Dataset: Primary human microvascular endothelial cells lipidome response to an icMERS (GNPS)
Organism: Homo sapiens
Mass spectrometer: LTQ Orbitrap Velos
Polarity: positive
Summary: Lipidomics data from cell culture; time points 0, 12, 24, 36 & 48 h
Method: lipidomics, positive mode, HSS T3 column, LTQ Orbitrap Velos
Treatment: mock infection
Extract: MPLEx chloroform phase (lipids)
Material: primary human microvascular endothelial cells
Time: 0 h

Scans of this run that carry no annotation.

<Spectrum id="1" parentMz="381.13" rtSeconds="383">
<Mz>310.2104 363.1960 309.2081 311.1724 335.2104 336.2519 321.1478 267.1635 266.1701 364.2537 279.2691 265.2476 323.1739 362.2693 293.2379 233.1729 304.1733 349.2834</Mz>
<rel>100 94 43 32 28 26 23 15 12 11 11 10 9 9 8 8 8 8</rel>
</Spectrum>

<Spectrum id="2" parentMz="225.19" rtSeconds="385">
<Mz>155.1436 207.1783 208.2288 189.1998 179.1778 167.1485 151.1642 138.1253 165.1797 169.1177 197.1123 113.0806 137.1407</Mz>
<rel>100 40 11 9 6 6 4 3 3 3 3 3 3</rel>
</Spectrum>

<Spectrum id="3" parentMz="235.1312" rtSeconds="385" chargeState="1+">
<Mz>113.0591 235.1324 217.1214 167.0695 189.1267 149.0592 179.0695 165.0904 175.1111 95.0485 217.1585 135.0798 179.1059 202.1218 151.0748 161.0951 189.0900 177.1266</Mz>
<rel>100 64 51 21 19 18 17 9 9 8 7 7 6 6 6 6 6 5</rel>
</Spectrum>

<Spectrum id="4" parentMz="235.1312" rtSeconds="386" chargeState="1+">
<Mz>217.1511 113.0857 167.0680 179.1540 189.1487 193.1184 165.0854 175.0977 149.0818 207.2013 151.1104 177.2025 135.0992 161.1960 123.0956 137.0992 199.2124 83.1121</Mz>
<rel>100 87 33 16 12 12 9 7 7 7 6 6 5 4 4 3 3 3</rel>
</Spectrum>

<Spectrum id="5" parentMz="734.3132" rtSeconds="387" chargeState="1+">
<Mz>717.5408 549.4796 716.5329 359.2207 725.8295 674.6031 171.1400 676.4211 704.2497 699.5509 681.5917 698.5615 702.4767 353.2729 704.9881 636.7736 303.3793 719.5548</Mz>
<rel>100 33 23 19 14 8 8 7 6 6 6 5 5 4 4 4 4 4</rel>
</Spectrum>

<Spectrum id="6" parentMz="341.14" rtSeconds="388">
<Mz>219.0826 91.0698 323.1982 271.1513 235.1076 249.0831 281.1143 305.2540 111.1045 113.1298 295.0116 267.2509 309.2284 159.1680 227.2702 123.1490 171.1585 324.2067</Mz>
<rel>100 65 58 23 22 15 13 13 11 9 8 8 7 6 6 6 6 6</rel>
</Spectrum>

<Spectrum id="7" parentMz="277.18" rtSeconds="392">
<Mz>221.1303 259.2005 155.0756 149.1269 203.1118 219.1829 249.1877 231.1667 217.1637 245.2106 137.1206 165.0770 235.1957 193.1462 241.2469 109.0980 181.1386 205.1383</Mz>
<rel>100 99 19 12 12 11 9 8 7 6 6 6 6 5 4 4 4 4</rel>
</Spectrum>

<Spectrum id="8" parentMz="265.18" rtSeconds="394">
<Mz>247.1558 233.1281 219.1338 229.1859 207.1463 149.0785 123.0690 205.0764 127.1088 151.1653 189.1494 209.0717 109.1371 195.0907 223.1419 137.0545 191.2212 179.1192</Mz>
<rel>100 45 27 17 13 11 10 10 9 9 9 8 8 7 7 6 5 5</rel>
</Spectrum>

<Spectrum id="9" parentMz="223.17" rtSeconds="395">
<Mz>205.1653 165.1485 177.1190 147.1155 187.1523 181.1050 149.0244 163.1448 123.1045 167.1712 153.1460 127.0831 179.1894 109.1023 161.2008 195.2119 191.1559 137.1054</Mz>
<rel>100 28 14 14 13 12 11 11 10 9 7 6 5 5 5 5 4 4</rel>
</Spectrum>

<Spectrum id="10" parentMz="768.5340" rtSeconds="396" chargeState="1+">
<Mz>393.2721 392.2510 751.5798 376.3247 750.5266 738.7455 759.9105 467.5259 733.5788 292.0990 437.2251 712.5814 293.1988 526.0837 241.0187 627.6362 309.2514 414.2520</Mz>
<rel>100 66 30 20 19 9 6 5 4 4 4 4 3 3 3 3 3 3</rel>
</Spectrum>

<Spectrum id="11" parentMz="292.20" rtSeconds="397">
<Mz>209.1414 274.1866 275.2623 210.1314 236.0975 235.1395 219.0995 246.2394 221.2256 273.3110 233.2544 131.1142 218.1925 222.2350 215.1791 170.2045 260.1966 180.1287</Mz>
<rel>100 75 55 34 27 13 12 10 9 9 9 8 8 7 6 6 6 6</rel>
</Spectrum>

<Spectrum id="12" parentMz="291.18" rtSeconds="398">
<Mz>273.1787 235.0659 221.1503 179.0716 169.1016 233.1417 255.1334 245.1718 149.0641 274.1430 209.2155 231.2140 163.1159 263.1899 151.0702 249.2388 189.0508 217.1667</Mz>
<rel>100 91 30 24 18 17 16 15 15 12 12 12 11 10 7 7 6 6</rel>
</Spectrum>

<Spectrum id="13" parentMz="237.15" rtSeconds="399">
<Mz>219.1588 179.1806 115.0848 121.0998 209.1423 177.1643 191.1414 193.1286 163.1375 109.1279 201.1973 123.1135 167.1908 195.1505 149.1563 161.1510 153.0686</Mz>
<rel>100 11 11 10 8 8 6 6 5 5 5 4 4 4 4 3 2</rel>
</Spectrum>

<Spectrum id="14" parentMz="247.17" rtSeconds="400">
<Mz>229.1505 191.0814 219.1442 201.1509 149.0481 205.1718 189.1508 173.0901 177.1482 125.0811 203.1444 187.1974 135.1490 175.1900 163.2062 151.0919 123.1617 211.1652</Mz>
<rel>100 45 34 27 24 23 21 15 13 11 10 9 8 6 6 3 3 3</rel>
</Spectrum>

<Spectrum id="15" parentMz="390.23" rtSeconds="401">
<Mz>306.1799 307.1641 362.2425 372.2266</Mz>
<rel>100 3 2 2</rel>
</Spectrum>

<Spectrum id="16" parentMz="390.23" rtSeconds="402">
<Mz>306.2221 307.1727 372.2837 362.3084 223.1145 373.2245</Mz>
<rel>100 17 12 5 4 4</rel>
</Spectrum>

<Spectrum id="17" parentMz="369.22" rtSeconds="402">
<Mz>105.0692 369.2161 119.0484 295.1503 309.2016 185.0945 149.0594 183.0621 313.1192 179.1039 123.0410 177.0879 327.0770 237.1089 181.0829 295.1872 237.1456 157.1006</Mz>
<rel>100 48 8 8 6 5 5 4 4 4 4 4 4 4 3 3 3 3</rel>
</Spectrum>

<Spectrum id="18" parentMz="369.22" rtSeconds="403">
<Mz>351.2766 105.0699 313.0796 309.2469 352.2371 295.1790 249.1590 247.2131 311.2215 323.3075 333.2591 237.2149 253.2150 179.1599 267.1820 197.1519 233.2336 123.0564</Mz>
<rel>100 63 61 40 37 32 15 15 15 15 13 12 11 10 10 10 9 9</rel>
</Spectrum>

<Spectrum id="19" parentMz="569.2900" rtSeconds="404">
<Mz>325.1797 285.0893 135.0426 327.1738 265.1456 551.3118 283.2342 173.0358 457.2009 159.0862 194.1748 552.2673 149.1304 326.1319 511.2479 191.1564 307.1558 539.3600</Mz>
<rel>100 98 60 49 32 17 11 11 10 6 5 5 5 4 4 4 4 4</rel>
</Spectrum>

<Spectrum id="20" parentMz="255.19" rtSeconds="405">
<Mz>237.1905 195.0939 219.1401 209.1644 227.0710 191.1722 113.1149 181.0266 154.1144 123.0728 223.0601 137.0873 163.1886 199.1436 169.2107</Mz>
<rel>100 24 13 10 6 5 5 3 3 3 3 3 2 2 2</rel>
</Spectrum>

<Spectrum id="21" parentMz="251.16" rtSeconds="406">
<Mz>233.1476 123.0747 191.1426 215.1461 209.1525 175.1778 195.0866 205.2523 149.0944 187.1707 193.1505 167.1580 151.1186 181.1653 177.2165 113.1369 125.1598 223.1063</Mz>
<rel>100 38 13 12 10 10 10 9 9 8 7 6 5 5 4 4 4 4</rel>
</Spectrum>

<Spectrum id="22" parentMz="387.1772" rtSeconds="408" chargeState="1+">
<Mz>105.0808 281.1261 331.1396 263.1017 127.0214 265.0971 119.0356 369.2515 233.0836 97.0631 145.1339 245.1224 137.1172 203.1260 109.0377</Mz>
<rel>100 44 40 16 15 8 7 6 6 5 4 4 3 2 2</rel>
</Spectrum>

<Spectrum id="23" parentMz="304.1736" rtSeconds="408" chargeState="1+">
<Mz>113.0590 277.1803</Mz>
<rel>100 16</rel>
</Spectrum>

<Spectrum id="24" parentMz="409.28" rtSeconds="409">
<Mz>392.2864 293.2056 391.3934 292.2190 333.2504 361.2571 309.2702 349.2505 335.3185 336.3131 362.2624 332.2306</Mz>
<rel>100 37 21 15 10 5 4 4 3 2 2 2</rel>
</Spectrum>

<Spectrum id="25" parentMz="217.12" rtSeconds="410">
<Mz>189.0768 199.0636 173.1541 149.1115 175.0979 159.2069 95.0653 135.1161 161.1537 133.0782 147.1095 111.1371 105.0528 171.1977 109.1458 138.1155 119.0820 155.1551</Mz>
<rel>100 72 39 38 37 24 21 17 16 11 10 7 5 5 5 5 5 4</rel>
</Spectrum>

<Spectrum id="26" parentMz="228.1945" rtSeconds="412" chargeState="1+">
<Mz>95.0849 109.1006 210.1845 175.1474 97.1006 133.1006 228.1940 123.1163 193.1577 119.0850 93.0692 147.1163 151.1477 199.0863 137.0956 200.2004 111.0799 149.1320</Mz>
<rel>100 76 59 42 21 18 17 17 13 12 10 9 8 7 7 7 7 7</rel>
</Spectrum>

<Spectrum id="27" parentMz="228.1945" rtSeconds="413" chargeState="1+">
<Mz>211.1607 193.1526 175.1442 151.1988 109.1229 95.1157 129.1562</Mz>
<rel>100 85 37 4 3 3 2</rel>
</Spectrum>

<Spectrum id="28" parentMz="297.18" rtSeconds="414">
<Mz>196.0778 279.2202 253.1724 102.1006 280.2736 195.1586 261.1797 233.2266 251.1349 224.2116 175.0562 227.1654</Mz>
<rel>100 46 19 11 7 6 6 5 5 3 2 2</rel>
</Spectrum>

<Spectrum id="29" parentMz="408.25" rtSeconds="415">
<Mz>408.2471 361.2347 292.2009 260.1509 332.2317 334.2360 360.2268 291.1933 337.2332 308.1953 123.1163 372.2265 390.2986 293.2075 233.1500 390.2365 336.1911 335.2403</Mz>
<rel>100 54 44 34 16 10 9 8 8 6 5 4 3 3 2 2 2 2</rel>
</Spectrum>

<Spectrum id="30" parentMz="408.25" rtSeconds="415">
<Mz>292.2082 332.2691 390.3165 360.2456 308.2175 361.2087 391.2665 334.2166 337.2688 393.2957 306.2675 389.3789</Mz>
<rel>100 26 13 13 6 6 6 5 4 3 2 2</rel>
</Spectrum>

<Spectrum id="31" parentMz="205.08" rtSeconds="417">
<Mz>149.0469 187.1198 163.0776 135.1777 177.0822 161.1723 95.1324 137.1635 159.1922 119.1149 81.0959 145.1883</Mz>
<rel>100 54 37 27 23 10 7 6 6 3 2 2</rel>
</Spectrum>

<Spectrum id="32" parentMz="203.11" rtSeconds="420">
<Mz>161.0921 185.0597 175.1070 157.1620 133.0255 145.1778 107.1187 159.1114 143.1869 135.1741 161.9448 186.0566 57.0118 125.0602 173.2060</Mz>
<rel>100 68 66 17 17 11 6 6 5 4 3 3 3 2 2</rel>
</Spectrum>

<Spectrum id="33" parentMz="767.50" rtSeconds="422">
<Mz>392.2393 750.3996 374.2758 376.1659 749.4078 391.2889 648.4284 308.1876 390.2715 737.3793 732.3810 647.4037</Mz>
<rel>100 16 12 8 8 8 5 4 3 3 2 2</rel>
</Spectrum>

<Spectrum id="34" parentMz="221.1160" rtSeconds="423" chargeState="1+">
<Mz>221.1165 165.0540 179.1060 149.0592 193.1216 203.1061 193.0853 137.0592 99.0435 175.1114 151.1109 135.0801 151.0744 203.1783 161.0961 163.1113 149.0961 121.0643</Mz>
<rel>100 25 14 11 9 7 5 4 3 2 1 1 1 1 1 1 1 1</rel>
</Spectrum>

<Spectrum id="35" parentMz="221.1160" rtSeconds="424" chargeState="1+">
<Mz>165.0309 203.1627 149.0474 193.1357 99.0690 179.2334 163.2099 175.1140 177.1797 151.1663 161.1888 123.1510</Mz>
<rel>100 62 16 14 12 11 11 6 4 3 3 2</rel>
</Spectrum>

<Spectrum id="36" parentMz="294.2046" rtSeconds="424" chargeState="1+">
<Mz>277.1988 221.1104 210.1793 182.1520 238.2149 209.2056 220.2584 164.1373 258.2413</Mz>
<rel>100 84 4 3 3 3 2 2 2</rel>
</Spectrum>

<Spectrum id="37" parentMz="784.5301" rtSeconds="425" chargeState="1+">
<Mz>409.3360 767.5549 755.0389 754.3563 408.3160 766.7249 749.6365 407.4304 599.6252 697.5771 731.9781 686.5675 733.1710 666.0585 726.7167 724.4811 670.3783 755.6428</Mz>
<rel>100 48 45 41 30 26 26 22 15 13 11 10 10 9 9 9 9 8</rel>
</Spectrum>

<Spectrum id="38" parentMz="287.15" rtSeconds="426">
<Mz>269.1807 231.2346 245.2070 270.1556 259.2774 229.1629 227.1769 241.2064 243.3033 165.1727 217.2156 177.1412 187.1772 149.0529 213.1803 203.2338 201.1462 173.1284</Mz>
<rel>100 18 16 15 14 14 13 11 9 8 8 6 6 6 5 5 4 4</rel>
</Spectrum>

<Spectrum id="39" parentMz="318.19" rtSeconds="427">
<Mz>301.1615 300.1575 113.0630 127.1114 283.1575 97.0513 111.0846 169.1084 241.1690 123.1518 171.0808 125.1629 83.0962 157.1341 99.0693 115.0792 101.0751 167.1395</Mz>
<rel>100 58 40 15 14 14 14 13 13 12 11 10 10 10 10 10 9 8</rel>
</Spectrum>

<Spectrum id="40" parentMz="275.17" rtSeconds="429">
<Mz>219.0840 257.1640 153.1345 229.1281 149.0596 247.1414 215.2533 217.2178 233.1234 191.0978 231.2440 205.0747 187.2249 201.1579 169.0844 258.1894 189.0705 177.1555</Mz>
<rel>100 71 29 22 18 14 12 11 9 7 7 6 6 6 5 4 4 4</rel>
</Spectrum>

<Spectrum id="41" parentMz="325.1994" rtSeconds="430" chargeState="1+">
<Mz>308.2638 309.1863 243.1082 307.2470 294.2366 281.2534 207.1238 268.2058 284.1961 228.2384 280.2349 140.1594 279.1805 298.2087 252.2433 291.2641 270.2757 267.2157</Mz>
<rel>100 47 34 22 17 14 13 12 11 10 9 9 8 7 7 7 7 6</rel>
</Spectrum>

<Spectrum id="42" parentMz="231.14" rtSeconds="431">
<Mz>175.0758 203.1462 135.0439 189.1402 213.1529 149.0943 187.1600 173.1578 121.0844 123.1094 185.1233 159.1083 137.1281 133.1443 214.1429 171.1072 201.1774 151.1011</Mz>
<rel>100 85 48 43 42 35 27 18 9 6 6 5 3 3 3 3 2 2</rel>
</Spectrum>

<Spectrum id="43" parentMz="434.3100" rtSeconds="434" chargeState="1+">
<Mz>376.3667 389.2733 416.4294 417.3345 388.1986 350.2696 332.3079 392.2217 371.2388 123.1107 374.3665 402.4055 127.1263 297.2620 322.7894 269.2412 257.0684 390.3901</Mz>
<rel>100 77 63 30 16 10 8 8 7 6 6 5 5 5 4 4 4 4</rel>
</Spectrum>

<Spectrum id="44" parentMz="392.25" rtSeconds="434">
<Mz>308.1955 374.2422 392.2527 207.1121</Mz>
<rel>100 50 50 2</rel>
</Spectrum>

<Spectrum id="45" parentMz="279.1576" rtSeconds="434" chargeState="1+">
<Mz>149.0226 137.0953 201.0453 261.2204 149.0592 109.1003 261.1827 123.1154</Mz>
<rel>100 5 4 3 3 3 3 2</rel>
</Spectrum>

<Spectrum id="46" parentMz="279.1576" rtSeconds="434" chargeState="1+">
<Mz>205.0703 148.9881 261.1697 243.2073 233.2418</Mz>
<rel>100 21 13 2 2</rel>
</Spectrum>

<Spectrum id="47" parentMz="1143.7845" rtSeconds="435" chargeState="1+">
<Mz>1125.7916 891.8348 967.6347 723.5937 1107.8730 983.6819 932.5533 1089.7784 463.2858 1115.5256 1006.0242 788.2857 691.6025 714.5930 783.5196 804.6227 1108.6863 903.8217</Mz>
<rel>100 91 76 64 62 57 56 55 54 54 53 53 50 48 47 41 37 35</rel>
</Spectrum>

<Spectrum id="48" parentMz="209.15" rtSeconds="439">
<Mz>191.1668 149.1092 167.1253 153.1296 126.0405 151.1260 135.1754 181.1541 56.9489 125.0706 113.1488 190.1627 111.0617 182.2313 177.1721</Mz>
<rel>100 28 20 19 16 12 12 10 8 5 3 3 2 2 2</rel>
</Spectrum>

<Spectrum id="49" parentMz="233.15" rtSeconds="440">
<Mz>215.1541 163.0953 135.0668 149.0590 205.1147 187.1109 191.1303 175.1525 189.2049 111.1031 173.1766 123.0430 161.1537 107.0615 137.1077 151.1737 109.1421 113.0841</Mz>
<rel>100 37 36 28 27 16 14 9 8 7 5 5 4 4 3 3 2 2</rel>
</Spectrum>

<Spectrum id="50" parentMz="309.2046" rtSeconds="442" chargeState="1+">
<Mz>291.2258 253.1703 221.1190 277.2206 251.2020 207.1265 273.2474 263.2142 208.1230 195.1519 235.2173 109.1172 225.1663 292.2154 249.1717 123.1265 151.1665 224.1772</Mz>
<rel>100 45 28 26 14 14 14 12 11 10 7 7 7 5 5 5 5 5</rel>
</Spectrum>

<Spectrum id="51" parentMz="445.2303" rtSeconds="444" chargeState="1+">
<Mz>429.2138 427.2465 428.3280 313.2584 343.3153 385.3336 341.2135 197.1664 371.3097 376.3090 369.2836 409.1482 276.2795 179.1895 410.3027 225.2031 223.2078 338.2567</Mz>
<rel>100 52 32 17 14 14 13 11 11 10 9 8 8 8 7 7 7 7</rel>
</Spectrum>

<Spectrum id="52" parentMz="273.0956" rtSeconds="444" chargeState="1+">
<Mz>157.0488 149.0592 255.1360 139.0022 231.1371 215.1052 255.1734 217.1208 227.1416 175.0736 229.1581 213.1257 109.1005 217.1551 245.1157 175.1114 201.1279 151.0731</Mz>
<rel>100 64 60 44 39 37 31 20 20 16 15 15 15 15 14 14 14 13</rel>
</Spectrum>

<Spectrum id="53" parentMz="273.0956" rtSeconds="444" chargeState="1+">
<Mz>213.1313 255.1787 203.0952 217.1993 215.2017 231.1922 245.2140 149.1442</Mz>
<rel>100 21 11 6 5 5 4 2</rel>
</Spectrum>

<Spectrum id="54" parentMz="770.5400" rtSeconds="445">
<Mz>753.5043 395.3677 394.3276 762.0916 752.4695 393.2571 735.8132 629.6688 740.5396 739.7377 379.4069 754.2571 712.5255 718.0390 657.5427 741.4584 377.2809 171.1245</Mz>
<rel>100 82 79 61 57 42 36 32 31 22 21 21 19 17 16 15 15 15</rel>
</Spectrum>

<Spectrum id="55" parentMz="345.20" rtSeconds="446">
<Mz>327.2695 328.2887 203.2169 287.2059 223.1708 285.2465 299.2271 303.2758 301.0333 245.1884 289.2098 317.2326 271.1333 259.1598 219.1156 229.1472 275.2593 272.1409</Mz>
<rel>100 38 23 23 22 21 20 13 13 11 11 10 9 9 9 9 8 8</rel>
</Spectrum>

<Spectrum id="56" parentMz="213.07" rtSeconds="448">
<Mz>195.1590 185.0711 167.0643 177.2066 153.1214 196.1707 139.0242 171.1701 125.1232 123.1588 99.1088 169.1644 121.1261 135.1665 109.1387 155.1958 119.0913 165.1916</Mz>
<rel>100 64 39 24 15 13 7 5 4 4 4 3 3 3 3 2 2 2</rel>
</Spectrum>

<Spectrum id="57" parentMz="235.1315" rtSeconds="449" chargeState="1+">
<Mz>113.0591 235.1322 217.1215 149.0591 189.1268 95.0485 167.0696 165.0904 135.0799 175.1110 179.0698 161.0955 151.0746</Mz>
<rel>100 23 12 6 6 4 4 3 3 3 3 2 2</rel>
</Spectrum>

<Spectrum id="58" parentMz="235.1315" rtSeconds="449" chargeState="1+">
<Mz>113.0085 217.1465 167.0227 179.0385 135.0383 165.0821 189.1190 151.1259 175.1767 207.1469</Mz>
<rel>100 24 10 6 6 4 3 2 2 2</rel>
</Spectrum>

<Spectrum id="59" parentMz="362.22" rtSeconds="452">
<Mz>345.1864 344.2402 98.9960 97.0844 292.1691 306.2769 248.2441 115.0646 111.0575 95.1233 302.0803 156.9691 316.2888 141.0970 327.3146 247.1671 291.2235 101.0735</Mz>
<rel>100 59 23 16 14 12 10 10 9 9 8 8 7 7 7 7 7 6</rel>
</Spectrum>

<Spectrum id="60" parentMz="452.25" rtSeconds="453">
<Mz>435.3368 434.3168 99.0612 113.1184 381.3533 394.2883 418.3119 443.3994 382.2530 407.3656 417.2895 393.2311 123.1410 101.0577 157.1324 416.3395 137.0511 392.2730</Mz>
<rel>100 88 54 46 33 33 26 25 24 20 19 18 18 16 16 14 14 14</rel>
</Spectrum>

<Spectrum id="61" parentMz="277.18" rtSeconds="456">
<Mz>221.1164 277.1776 165.0539 149.0591 193.1216 109.1006 155.1059 259.1679 245.1499 137.0592 135.0802 137.0957 175.1108 203.1061 217.1572</Mz>
<rel>100 83 19 18 7 6 5 4 4 3 2 2 2 2 2</rel>
</Spectrum>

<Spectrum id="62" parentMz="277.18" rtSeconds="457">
<Mz>221.1376 259.1915 155.1398 149.0745 219.2013 249.1914 231.2038 165.0609 137.0946 217.1786 203.1331 193.1558 245.2257 235.2654 241.2856 109.1491 233.2685 189.1947</Mz>
<rel>100 91 19 11 8 7 7 6 6 6 5 5 5 4 3 3 3 3</rel>
</Spectrum>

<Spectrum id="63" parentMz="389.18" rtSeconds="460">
<Mz>371.2669 105.0751 106.0572 283.1216 333.0287 282.2072 372.3354 127.0795 107.1206 265.1112 281.1650 267.2134 128.0970 329.3399 331.2796 361.2685 129.0343 119.0574</Mz>
<rel>100 96 60 42 36 26 20 13 13 13 10 9 9 9 8 8 7 7</rel>
</Spectrum>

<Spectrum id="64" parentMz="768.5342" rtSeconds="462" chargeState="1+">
<Mz>752.4653 394.3138 393.2579 751.6571 392.2633 376.3149 431.5219 485.2992 425.1553 556.4281 561.5516 730.1843 555.2693 725.4402 374.2889 375.2004 673.3472 433.0013</Mz>
<rel>100 91 90 58 38 38 21 16 15 14 12 12 11 11 11 9 9 9</rel>
</Spectrum>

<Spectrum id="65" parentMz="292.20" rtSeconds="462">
<Mz>209.0907 274.1936 275.2502 210.1848 236.1942 219.1003 221.1864 235.2410 149.0675 222.2643 260.2857 131.0879 218.1598 257.2654 234.2903 179.1656 232.1144 246.1943</Mz>
<rel>100 79 58 38 24 14 13 13 9 9 8 8 8 7 7 7 5 5</rel>
</Spectrum>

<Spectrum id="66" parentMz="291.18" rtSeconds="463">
<Mz>235.0230 273.1833 221.1556 169.1273 179.0321 149.0602 209.0886 245.1896 233.2849 274.1772 231.1379 151.1249 263.3078 249.2004 255.2320 123.1371 163.1799 217.0539</Mz>
<rel>100 72 24 22 22 18 10 10 10 10 8 7 6 6 6 5 5 4</rel>
</Spectrum>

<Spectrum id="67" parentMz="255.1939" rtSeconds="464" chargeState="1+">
<Mz>237.1839 191.1786 195.1370 219.1733 195.0646 223.0957 227.0907 109.1005 209.1888 177.1631 179.1424 107.0848 121.1006 123.1162 137.0956 161.1317 151.1473 151.1111</Mz>
<rel>100 45 34 34 29 27 24 20 18 14 12 12 10 9 9 9 8 8</rel>
</Spectrum>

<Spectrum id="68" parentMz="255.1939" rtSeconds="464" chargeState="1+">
<Mz>237.2014 195.1760 219.2152 113.0789 191.2115 209.1917 227.1304 163.1746</Mz>
<rel>100 14 10 9 8 7 4 3</rel>
</Spectrum>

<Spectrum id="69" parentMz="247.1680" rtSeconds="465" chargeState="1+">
<Mz>247.1680 191.1060 201.1267 177.0903 229.1578 149.0592 163.1112 173.0954 135.0800 189.1268 229.1216 219.1373 149.0955 175.1112 203.1423 163.0746 125.0956 187.1110</Mz>
<rel>100 27 21 21 16 15 8 6 6 6 6 5 5 5 4 4 3 3</rel>
</Spectrum>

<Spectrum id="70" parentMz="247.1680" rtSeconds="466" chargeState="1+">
<Mz>229.2044 191.1217 177.1073 201.1295 189.1798 219.1969 149.0840 203.1332 163.1526 135.1483 175.1318 173.1303 187.2009 205.1591 147.1087</Mz>
<rel>100 69 26 25 20 19 13 9 8 7 7 6 5 5 2</rel>
</Spectrum>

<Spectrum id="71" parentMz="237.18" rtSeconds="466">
<Mz>209.0799 237.1836 193.0851 219.1734 181.0487 177.1631 179.1423 137.0592 149.0591 219.1375 151.1112 119.0485 219.1008 177.1267 201.1630 191.0696 109.1005 161.1318</Mz>
<rel>100 76 23 18 15 8 7 7 7 7 5 5 5 4 4 4 3 3</rel>
</Spectrum>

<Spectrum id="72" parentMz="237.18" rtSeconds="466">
<Mz>219.1631 121.1569 209.1242 177.1647 193.1260 179.1962 109.0967 191.1825 201.1541 167.1671 149.1680 175.1582 113.0942 195.2155 161.2101 137.0938 99.1253 119.0872</Mz>
<rel>100 16 14 14 12 9 7 7 6 5 5 4 3 3 3 2 2 2</rel>
</Spectrum>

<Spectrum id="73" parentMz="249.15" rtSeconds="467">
<Mz>231.1173 127.0672 149.0617 175.1921 193.1092 203.1281 179.1358 135.0586 189.1974 191.1342 161.0903 221.1749 176.1148 207.1332 165.1607 123.1482 109.1239 173.2209</Mz>
<rel>100 43 11 9 9 8 8 8 7 6 6 5 4 3 3 3 3 3</rel>
</Spectrum>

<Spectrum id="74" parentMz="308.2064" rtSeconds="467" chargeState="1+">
<Mz>207.0851 290.1566 224.0902 291.1922 225.0845 272.1484 208.1199 262.1536 252.2012 273.3105 238.0703 263.2293 234.2354 196.1150 266.2595 123.1522 250.1820</Mz>
<rel>100 57 50 50 14 6 6 5 5 3 3 3 3 3 2 2 2</rel>
</Spectrum>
